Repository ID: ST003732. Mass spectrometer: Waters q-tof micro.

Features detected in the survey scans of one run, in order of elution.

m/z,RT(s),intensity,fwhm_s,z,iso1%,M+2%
132.077,33,1.0e4,2,-,-,-
118.087,33,8.3e3,3,1,7,-
116.071,33,6.4e3,4,-,-,-
280.092,33,5.3e3,1,-,-,-
241.155,33,4.0e3,2,-,-,-
247.172,33,2.0e3,3,-,-,-
221.020,33,1.7e3,3,-,-,-
140.068,34,1.5e3,2,-,-,-
122.072,34,8.1e3,2,-,-,-
162.113,34,7.6e3,4,1,8,-
144.048,34,2.9e3,2,-,-,-
232.155,34,8.8e3,3,-,-,-
146.118,34,3.8e3,3,1,8,-
187.097,34,2.3e3,3,-,-,-
277.107,34,4.6e3,2,1,13,-
261.130,34,3.0e3,3,-,-,-
296.066,34,2.6e3,3,-,-,-
321.132,34,2.6e3,2,-,-,-
156.042,34,2.0e3,3,-,-,-
85.029,34,1.5e3,2,-,-,-
173.082,34,1.4e3,3,-,-,-
260.186,34,6.6e3,3,1,11,-
133.086,34,2.0e3,3,-,-,-
160.132,34,1.9e3,2,-,-,-
283.175,35,1.8e3,3,1,18,-
217.106,35,1.8e3,1,-,-,-
152.071,35,2.4e3,2,-,-,-
170.082,35,1.6e3,2,-,-,-
202.180,35,1.6e3,2,-,-,-
239.148,35,1.9e3,2,1,19,-
322.192,35,4.7e3,2,1,20,-
315.185,35,1.9e3,3,-,-,-
362.759,36,1.5e3,3,2,43,-
226.180,36,1.8e3,3,-,-,-
120.081,37,1.9e3,6,-,-,-
288.218,37,1.6e3,3,-,-,-
485.360,37,5.3e3,3,1,32,6
243.183,37,2.7e3,4,2,40,-
443.233,37,5.2e3,3,1,35,-
485.357,37,4.9e3,2,1,34,-
322.189,38,1.5e3,2,-,-,-
258.113,38,1.3e3,2,-,-,-
171.150,38,9.0e3,2,-,-,-
228.196,38,3.0e3,3,1,25,-
186.222,38,2.6e3,3,-,-,-
175.147,39,3.2e3,3,-,-,-
707.251,39,1.7e3,3,-,-,-
175.149,39,3.0e3,3,1,14,-
266.152,39,2.7e3,3,-,-,-
250.178,39,4.6e3,3,1,25,-
193.158,40,1.9e3,3,-,-,-
376.260,40,6.4e3,3,1,18,-
472.308,41,1.3e3,3,-,-,-
415.211,41,4.0e3,3,1,26,-
119.086,41,1.8e3,3,-,-,-
460.268,41,1.6e3,4,1,32,-
471.307,41,4.7e3,3,-,-,-
385.777,41,1.7e3,2,-,-,-
453.169,42,1.7e3,3,-,-,-
425.139,43,1.8e3,4,-,-,-
395.128,43,1.5e3,3,-,-,-
381.249,45,1.4e3,1,-,-,-
240.233,45,2.8e3,3,1,19,-
343.296,45,1.7e3,2,-,-,-
280.137,46,2.5e3,3,1,19,-
559.172,46,1.4e3,3,1,27,-
200.237,47,2.2e3,3,-,-,-
453.326,47,2.8e3,3,-,-,-
435.296,47,7.0e3,3,1,26,5
457.276,47,1.9e3,3,-,-,-
505.222,48,3.9e3,4,1,35,-
480.349,48,1.6e3,2,-,-,-
452.322,48,1.1e4,3,-,-,-
317.197,48,7.6e3,3,1,16,-
550.277,48,1.9e3,3,-,-,-
480.355,49,1.5e3,2,-,-,-
526.360,50,2.8e3,2,-,-,-
214.253,50,1.9e3,3,1,13,-
319.283,50,1.3e3,3,-,-,-
543.180,51,1.4e3,5,-,-,-
351.241,51,1.4e3,2,-,-,-
654.306,51,4.3e3,3,-,-,-
274.274,51,2.2e3,3,1,27,-
363.312,51,1.8e3,4,-,-,-
711.356,51,6.7e3,4,1,46,-
697.340,51,4.2e3,2,-,-,-
526.365,51,3.1e3,2,2,64,-
675.284,52,5.7e3,3,1,38,10
468.391,52,3.7e3,3,1,27,-
556.438,52,1.9e3,3,1,31,-
424.364,52,1.7e3,3,-,-,-
288.254,52,1.6e3,2,-,-,-
512.417,52,3.8e3,4,-,-,-
230.249,52,2.5e3,5,-,-,-
310.236,52,1.3e3,3,1,30,-
372.313,52,2.4e3,4,1,25,-
526.360,54,1.4e3,3,-,-,-
675.277,54,2.5e3,2,-,-,-
398.327,54,9.3e3,4,1,30,7
372.308,54,1.5e3,1,-,-,-
301.141,55,5.3e3,4,1,19,-
534.282,56,2.0e3,3,1,40,-
544.339,56,1.7e3,3,1,26,-
489.228,56,6.3e3,4,1,34,7
448.342,56,2.9e3,4,-,-,-
374.326,56,1.4e3,3,-,-,-
369.169,57,1.6e3,3,-,-,-
228.269,57,5.5e3,3,1,15,-
494.325,58,3.2e3,4,1,28,-
332.332,58,4.9e3,3,1,22,-
425.215,59,3.7e3,3,1,17,-
441.189,59,3.3e3,3,1,20,-
424.343,59,3.0e3,5,-,-,-
329.159,60,1.4e3,2,-,-,-
520.341,60,2.7e3,3,-,-,-
338.342,61,1.5e3,26,-,-,-
185.117,62,2.6e3,3,-,-,-
288.291,62,1.9e3,3,-,-,-
242.284,63,1.0e4,3,1,21,-
466.330,65,1.9e3,4,-,-,-
496.420,65,2.2e3,2,1,28,-
540.448,66,1.7e3,3,1,29,-
732.551,66,2.3e3,2,1,36,-
284.332,67,9.5e3,3,-,-,-
732.543,67,1.7e3,3,-,-,-
285.335,68,2.2e3,3,-,-,-
688.521,68,2.9e3,2,1,46,13
644.494,69,3.2e3,3,1,29,9
228.232,69,3.7e3,3,-,-,-
600.469,70,4.3e3,3,1,40,5
556.443,71,4.3e3,3,-,-,-
572.454,71,3.0e3,2,-,-,-
518.321,71,1.6e3,3,-,-,-
557.445,71,2.2e3,3,-,-,-
104.107,72,2.4e3,5,-,-,-
512.415,72,4.2e3,3,1,34,-
390.281,72,1.3e3,2,-,-,-
352.321,73,2.2e3,3,-,-,-
678.266,73,1.4e3,5,-,-,-
581.240,73,1.4e3,3,-,-,-
681.344,73,9.8e3,5,-,-,-
710.396,73,7.6e3,4,1,49,-
434.340,73,3.7e3,5,1,29,-
468.390,74,2.7e3,4,1,31,-
977.944,74,1.3e3,2,-,-,-
661.295,74,1.9e3,3,-,-,-
451.363,74,1.7e3,3,-,-,-
428.373,75,4.9e3,3,1,26,-
242.284,75,1.3e3,2,-,-,-
407.336,75,3.6e3,3,-,-,-
256.301,75,3.2e3,4,-,-,-
424.363,76,1.4e3,2,-,-,-
363.311,77,3.6e3,3,1,27,-
480.344,78,9.8e3,3,1,27,5
319.283,79,2.0e3,3,-,-,-
614.488,80,1.4e3,3,-,-,-
483.363,82,3.3e3,3,-,-,-
330.337,82,7.0e3,2,1,22,-
270.316,82,1.1e4,3,-,-,-
506.361,82,1.6e3,7,-,-,-
659.266,83,1.6e3,2,1,38,-
666.365,83,1.7e3,3,1,47,-
508.377,83,2.7e3,4,-,-,-
621.310,83,5.5e3,3,1,36,-
650.431,83,1.3e3,1,-,-,-
104.107,84,3.0e3,5,-,-,-
1182.306,85,1.4e3,2,2,88,-
1148.315,85,4.1e3,2,1,39,-
866.605,85,3.7e3,3,2,97,-
563.802,85,2.9e3,2,-,-,-
563.634,85,2.5e3,2,-,-,-
863.602,85,2.2e3,2,2,105,-
563.663,85,6.2e3,2,-,-,-
1163.788,85,3.1e3,3,-,-,-
545.411,85,2.8e3,3,-,-,-
582.394,85,4.5e3,3,2,47,-
647.372,85,1.5e3,3,1,48,-
545.404,86,2.1e3,2,-,-,-
270.315,86,2.3e3,2,1,24,-
1164.811,86,1.5e3,3,-,-,-
602.378,86,1.1e4,6,1,41,-
653.388,87,5.6e3,6,-,-,-
669.363,87,1.3e3,5,1,49,-
654.393,87,1.9e3,5,1,16,-
428.374,89,4.4e3,3,-,-,-
672.524,90,1.6e3,2,1,52,-
376.321,90,1.4e3,3,-,-,-
392.292,90,1.4e3,4,1,34,-
326.307,92,3.5e3,4,1,27,-
600.484,93,1.5e3,3,-,-,-
584.476,94,2.0e3,3,1,39,-
437.355,94,1.4e3,2,-,-,-
436.357,94,4.4e3,3,1,41,-
256.263,94,1.8e3,3,-,-,-
482.397,94,1.3e3,2,1,33,-
550.388,95,2.3e3,3,1,20,-
540.447,95,2.1e3,3,1,38,-
431.387,97,1.1e4,4,1,26,5
237.149,97,5.8e3,4,-,-,-
266.150,97,2.3e3,2,1,17,13
